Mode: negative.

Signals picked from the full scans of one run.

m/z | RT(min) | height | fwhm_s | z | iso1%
369.082 | 3.98 | 1.4e1 | 4 | - | -
667.182 | 3.99 | 5.3e1 | 6 | 1 | 36
427.098 | 3.99 | 2.5e1 | 3 | - | -
221.079 | 3.99 | 1.8e1 | 3 | - | -
1255.385 | 3.99 | 1.7e1 | 3 | - | -
121.027 | 3.99 | 1.3e1 | 5 | - | -
428.003 | 4.00 | 2.7e1 | 2 | - | -
209.040 | 4.00 | 2.3e1 | 3 | - | -
179.069 | 4.00 | 1.8e1 | 4 | - | -
528.186 | 4.00 | 1.5e1 | 4 | - | -
421.155 | 4.02 | 4.8e1 | 3 | - | -
161.045 | 4.02 | 3.7e1 | 3 | - | -
205.120 | 4.02 | 1.6e1 | 4 | - | -
495.121 | 4.02 | 8.1e0 | 4 | - | -
153.090 | 4.03 | 5.1e1 | 4 | - | -
223.133 | 4.03 | 4.5e1 | 4 | - | -
829.321 | 4.03 | 2.2e1 | 3 | - | -
522.077 | 4.03 | 1.5e1 | 3 | - | -
534.075 | 4.03 | 9.4e0 | 3 | - | -
975.379 | 4.04 | 4.9e1 | 3 | 1 | 55
467.999 | 4.04 | 2.6e1 | 3 | - | -
973.340 | 4.04 | 1.8e1 | 2 | - | -
103.922 | 4.04 | 7.1e0 | 4 | - | -
195.067 | 4.05 | 3.2e1 | 4 | - | -
992.357 | 4.05 | 3.2e1 | 5 | - | -
194.056 | 4.05 | 9.3e0 | 5 | - | -
879.333 | 4.06 | 1.8e1 | 5 | - | -
491.166 | 4.06 | 6.1e0 | 4 | - | -
112.989 | 4.06 | 4.1e0 | 4 | - | -
206.973 | 4.07 | 8.1e0 | 5 | - | -
100.932 | 4.08 | 5.6e0 | 5 | - | -
134.994 | 4.08 | 5.1e0 | 3 | - | -
102.947 | 4.09 | 2.0e1 | 34 | - | -
183.014 | 4.09 | 2.0e1 | 8 | - | -
134.862 | 4.10 | 6.1e0 | 5 | - | -
149.058 | 4.10 | 6.1e0 | 3 | - | -
265.067 | 4.11 | 5.1e0 | 7 | - | -
747.254 | 4.12 | 2.0e1 | 4 | - | -
118.934 | 4.12 | 5.1e0 | 5 | - | -
118.988 | 4.12 | 5.1e0 | 8 | - | -
117.930 | 4.12 | 5.1e0 | 3 | - | -
838.127 | 4.12 | 4.1e0 | 4 | - | -
137.006 | 4.13 | 4.5e1 | 5 | - | -
585.203 | 4.13 | 1.5e1 | 4 | - | -
118.993 | 4.13 | 5.1e0 | 5 | - | -
535.178 | 4.13 | 1.2e1 | 4 | - | -
100.930 | 4.13 | 7.1e0 | 5 | - | -
101.939 | 4.13 | 7.0e0 | 9 | - | -
649.684 | 4.14 | 2.5e1 | 3 | - | -
567.135 | 4.15 | 4.4e1 | 4 | 1 | 35
674.613 | 4.15 | 1.3e1 | 5 | - | -
658.181 | 4.15 | 1.2e1 | 2 | - | -
448.061 | 4.15 | 7.1e0 | 5 | - | -
825.248 | 4.16 | 5.4e1 | 4 | - | -
1359.340 | 4.16 | 4.4e1 | 3 | 1 | 51
657.164 | 4.16 | 3.2e1 | 4 | - | -
433.208 | 4.16 | 1.6e1 | 4 | - | -
784.137 | 4.16 | 1.0e1 | 4 | - | -
577.134 | 4.16 | 3.0e0 | 5 | - | -
576.144 | 4.17 | 1.8e1 | 6 | - | -
174.881 | 4.18 | 9.1e0 | 4 | - | -
146.934 | 4.18 | 8.1e0 | 2 | - | -
657.658 | 4.19 | 1.7e1 | 4 | - | -
207.029 | 4.19 | 1.6e1 | 4 | - | -
660.136 | 4.19 | 3.4e1 | 5 | - | -
513.199 | 4.19 | 3.1e1 | 3 | - | -
514.201 | 4.19 | 1.7e1 | 4 | - | -
135.046 | 4.19 | 1.4e1 | 4 | - | -
663.143 | 4.19 | 8.1e0 | 3 | - | -
165.053 | 4.19 | 6.1e0 | 2 | - | -
209.042 | 4.20 | 5.4e1 | 5 | - | -
513.206 | 4.20 | 3.9e1 | 4 | - | -
134.038 | 4.20 | 5.1e0 | 3 | - | -
769.202 | 4.21 | 5.0e1 | 3 | - | -
740.202 | 4.22 | 4.0e1 | 4 | - | -
115.920 | 4.22 | 1.4e1 | 11 | - | -
134.867 | 4.23 | 8.5e0 | 6 | - | -
118.941 | 4.23 | 5.3e0 | 5 | - | -
385.114 | 4.24 | 2.2e1 | 5 | - | -
117.929 | 4.24 | 9.1e0 | 5 | - | -
784.157 | 4.25 | 1.2e1 | 6 | - | -
103.921 | 4.25 | 1.1e1 | 5 | - | -
447.075 | 4.26 | 4.2e1 | 3 | - | -
162.980 | 4.26 | 9.1e0 | 5 | - | -
492.095 | 4.26 | 7.1e0 | 3 | - | -
262.072 | 4.27 | 4.8e1 | 3 | - | -
661.136 | 4.27 | 1.5e1 | 5 | - | -
681.116 | 4.27 | 1.2e1 | 6 | - | -
160.041 | 4.28 | 2.4e1 | 3 | - | -
691.076 | 4.28 | 1.1e1 | 4 | - | -
915.290 | 4.29 | 3.1e1 | 4 | - | -
235.116 | 4.29 | 2.7e1 | 3 | - | -
754.009 | 4.29 | 1.2e1 | 5 | - | -
1360.336 | 4.31 | 2.6e1 | 4 | - | -
662.204 | 4.31 | 2.5e1 | 6 | - | -
100.935 | 4.32 | 6.1e0 | 5 | - | -
193.049 | 4.33 | 1.4e1 | 5 | - | -
115.916 | 4.34 | 1.3e1 | 6 | - | -
103.918 | 4.35 | 1.3e1 | 8 | - | -
741.213 | 4.35 | 1.0e1 | 4 | - | -
145.923 | 4.35 | 9.1e0 | 6 | - | -
183.017 | 4.36 | 1.9e1 | 7 | - | -
725.201 | 4.36 | 7.1e0 | 3 | - | -
814.296 | 4.36 | 7.1e0 | 4 | - | -
943.345 | 4.37 | 5.6e1 | 4 | - | -
591.167 | 4.37 | 4.7e1 | 4 | - | -
592.155 | 4.37 | 1.2e1 | 3 | - | -
458.072 | 4.37 | 6.1e0 | 6 | - | -
160.841 | 4.37 | 6.1e0 | 8 | - | -
480.099 | 4.38 | 5.2e1 | 4 | - | -
697.197 | 4.39 | 2.7e1 | 4 | - | -
764.310 | 4.39 | 6.1e0 | 3 | - | -
170.833 | 4.40 | 2.5e1 | 4 | - | -
563.142 | 4.40 | 1.1e1 | 3 | - | -
172.834 | 4.40 | 8.1e0 | 3 | - | -
582.094 | 4.41 | 2.6e1 | 3 | - | -
115.921 | 4.41 | 1.3e1 | 3 | - | -
118.935 | 4.41 | 6.1e0 | 3 | - | -
777.246 | 4.42 | 1.7e1 | 5 | - | -
581.189 | 4.43 | 1.8e1 | 4 | - | -
178.982 | 4.43 | 9.6e0 | 5 | - | -
116.927 | 4.44 | 5.3e1 | 38 | - | -
620.113 | 4.44 | 2.7e1 | 3 | - | -
103.922 | 4.45 | 1.2e1 | 4 | - | -
829.312 | 4.47 | 4.3e1 | 4 | - | -
112.987 | 4.48 | 4.1e0 | 5 | - | -
1011.059 | 4.51 | 5.6e1 | 3 | - | -
259.013 | 4.51 | 2.8e1 | 3 | - | -
519.040 | 4.51 | 2.3e1 | 4 | - | -
170.836 | 4.51 | 2.0e1 | 11 | - | -
226.876 | 4.51 | 1.7e1 | 3 | - | -
625.980 | 4.51 | 1.4e1 | 4 | - | -
543.060 | 4.52 | 5.7e1 | 4 | 1 | 32
116.926 | 4.52 | 5.4e1 | 6 | - | -
576.976 | 4.52 | 5.0e1 | 4 | - | -
1008.046 | 4.52 | 4.6e1 | 4 | - | -
358.025 | 4.52 | 4.3e1 | 3 | - | -
958.141 | 4.52 | 3.4e1 | 3 | - | -
547.024 | 4.52 | 2.2e1 | 4 | - | -
565.949 | 4.52 | 1.7e1 | 3 | - | -
184.864 | 4.52 | 1.0e1 | 3 | - | -
507.024 | 4.52 | 1.0e1 | 3 | - | -
465.064 | 4.52 | 2.2e1 | 4 | - | -
172.831 | 4.52 | 1.6e1 | 4 | - | -
956.142 | 4.52 | 1.4e1 | 3 | - | -
531.969 | 4.52 | 1.4e1 | 3 | - | -
567.942 | 4.52 | 1.0e1 | 5 | - | -
168.835 | 4.54 | 1.5e1 | 7 | - | -
536.056 | 4.55 | 2.8e1 | 4 | - | -
520.077 | 4.57 | 4.2e1 | 4 | - | -
620.010 | 4.57 | 8.2e0 | 3 | - | -
754.227 | 4.58 | 2.9e1 | 4 | - | -
190.927 | 4.59 | 5.1e0 | 5 | - | -
431.087 | 4.61 | 4.1e1 | 4 | - | -
793.004 | 4.61 | 1.6e1 | 4 | - | -
1055.209 | 4.61 | 7.1e0 | 4 | - | -
116.929 | 4.62 | 5.3e1 | 10 | - | -
645.152 | 4.62 | 2.4e1 | 3 | - | -
703.038 | 4.62 | 1.3e1 | 5 | - | -
593.148 | 4.62 | 1.2e1 | 5 | - | -
132.868 | 4.62 | 7.1e0 | 5 | - | -
173.866 | 4.62 | 7.1e0 | 4 | - | -
666.050 | 4.63 | 4.9e1 | 4 | - | -
775.985 | 4.63 | 1.6e1 | 4 | - | -
959.379 | 4.63 | 5.3e1 | 4 | 1 | 44
740.009 | 4.63 | 8.1e0 | 3 | - | -
729.246 | 4.65 | 1.2e1 | 4 | - | -
978.375 | 4.66 | 7.1e0 | 4 | - | -
112.983 | 4.66 | 4.1e0 | 4 | - | -
183.013 | 4.67 | 1.8e1 | 3 | - | -
146.939 | 4.67 | 1.2e1 | 9 | - | -
172.829 | 4.68 | 1.5e1 | 7 | - | -
153.088 | 4.68 | 5.3e0 | 3 | - | -
176.826 | 4.68 | 5.1e0 | 3 | - | -
190.874 | 4.68 | 4.1e0 | 3 | - | -
173.872 | 4.68 | 1.1e1 | 5 | - | -
101.938 | 4.68 | 7.0e0 | 6 | - | -
607.165 | 4.69 | 3.9e1 | 4 | - | -
518.067 | 4.69 | 1.4e1 | 4 | - | -
591.159 | 4.69 | 9.5e0 | 3 | - | -
162.978 | 4.69 | 7.1e0 | 5 | - | -
127.870 | 4.69 | 6.1e0 | 2 | - | -
782.294 | 4.70 | 4.2e1 | 4 | - | -
718.292 | 4.70 | 2.0e1 | 4 | - | -
183.016 | 4.70 | 1.6e1 | 4 | - | -
218.879 | 4.70 | 7.3e0 | 3 | - | -
160.850 | 4.71 | 5.1e0 | 5 | - | -
118.994 | 4.71 | 4.1e0 | 8 | - | -
948.255 | 4.71 | 3.0e0 | 5 | - | -
804.269 | 4.73 | 5.1e0 | 4 | - | -
161.046 | 4.74 | 2.3e1 | 3 | - | -
557.218 | 4.74 | 1.5e1 | 4 | - | -
103.921 | 4.74 | 1.5e1 | 4 | - | -
493.101 | 4.74 | 6.1e0 | 4 | - | -
101.024 | 4.74 | 1.3e1 | 4 | - | -
269.102 | 4.75 | 2.0e1 | 3 | - | -
652.217 | 4.75 | 4.1e0 | 3 | - | -
112.987 | 4.76 | 6.1e0 | 3 | - | -
555.212 | 4.77 | 2.7e1 | 6 | - | -
578.150 | 4.77 | 1.1e1 | 3 | - | -
